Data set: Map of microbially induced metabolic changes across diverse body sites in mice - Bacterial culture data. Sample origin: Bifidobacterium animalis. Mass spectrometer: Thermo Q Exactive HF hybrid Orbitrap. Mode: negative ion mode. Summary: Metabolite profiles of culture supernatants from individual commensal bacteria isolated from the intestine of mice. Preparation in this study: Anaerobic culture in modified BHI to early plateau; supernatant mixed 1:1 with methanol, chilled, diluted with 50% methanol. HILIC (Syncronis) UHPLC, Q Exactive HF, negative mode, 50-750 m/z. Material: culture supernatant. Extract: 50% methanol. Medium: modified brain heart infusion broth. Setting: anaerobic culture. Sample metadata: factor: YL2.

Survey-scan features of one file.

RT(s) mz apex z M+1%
250 293.178 3.6e4 - -
250 197.092 3.4e4 - -
250 182.009 1.5e4 - -
250 353.199 1.3e4 - -
250 134.896 1.2e4 - -
250 422.148 1.2e4 - -
251 155.951 8.7e4 - -
251 213.087 5.0e4 - -
251 299.113 4.1e4 - -
251 245.965 3.9e4 - -
251 402.139 2.2e4 - -
251 136.892 1.9e4 - -
251 225.913 1.7e4 - -
251 230.066 1.6e4 - -
251 345.118 1.5e4 - -
252 162.048 4.9e4 - -
252 424.029 2.6e4 - -
252 445.209 1.5e4 - -
252 227.959 1.4e4 - -
252 215.103 1.3e4 - -
252 115.039 1.1e4 - -
252 191.049 9.4e4 - -
252 265.146 8.0e4 1 11
252 148.043 7.5e4 - -
252 238.038 7.0e4 - -
252 409.144 6.7e4 - -
252 255.071 6.7e4 1 11
252 334.998 4.4e4 1 25
252 273.977 4.2e4 - -
252 371.111 4.1e4 - -
252 314.113 3.6e4 - -
252 323.005 1.9e4 - -
252 279.980 1.9e4 - -
252 292.054 1.6e4 - -
252 411.223 1.5e4 - -
252 508.249 1.4e4 - -
252 379.134 1.1e4 - -
252 138.055 1.1e4 - -
252 230.012 1.1e4 - -
253 253.043 6.5e4 - -
253 266.825 4.8e4 - -
253 151.060 4.4e4 - -
253 206.048 4.2e4 - -
253 328.186 4.0e4 1 18
253 412.171 4.0e4 - -
253 141.066 3.6e4 - -
253 390.178 3.5e4 1 30
253 159.896 3.3e4 - -
253 95.013 3.2e4 - -
253 85.999 3.0e4 - -
253 197.066 2.8e4 - -
253 96.960 2.4e4 - -
253 159.898 1.9e4 - -
253 142.913 1.7e4 - -
253 207.038 1.6e4 - -
253 534.264 1.4e4 - -
253 386.111 1.4e4 - -
253 198.076 1.2e4 - -
253 319.982 4.4e4 - -
253 239.996 2.5e4 - -
253 136.862 2.1e4 - -
253 385.908 1.6e4 - -
253 92.928 1.4e4 - -
253 123.911 1.2e4 - -
253 219.033 1.2e4 - -
253 311.133 1.1e4 - -
253 189.039 1.1e4 - -
254 265.074 1.1e5 - -
254 263.016 7.1e4 - -
254 308.097 3.4e4 - -
254 208.060 3.3e4 - -
254 201.051 2.6e4 - -
254 332.004 2.2e4 - -
254 284.980 1.9e4 - -
254 291.097 1.9e4 - -
254 243.014 1.9e4 - -
254 238.020 1.7e4 - -
254 388.123 1.7e4 - -
254 392.981 1.6e4 - -
254 277.972 1.5e4 - -
254 285.037 1.4e4 - -
254 97.029 1.2e4 - -
254 185.844 1.2e4 - -
254 399.169 1.2e4 - -
254 159.915 1.2e4 - -
254 271.093 1.1e4 - -
255 199.880 8.0e4 - -
255 85.029 7.4e4 - -
255 158.900 7.2e4 - -
255 313.868 5.3e4 - -
255 89.040 4.9e4 - -
255 290.862 4.4e4 - -
255 179.099 3.8e4 - -
255 155.906 3.5e4 - -
255 274.857 3.4e4 - -
255 229.860 3.4e4 - -
255 287.087 3.1e4 - -
255 179.879 2.9e4 - -
255 259.900 2.8e4 - -
255 349.932 2.6e4 - -
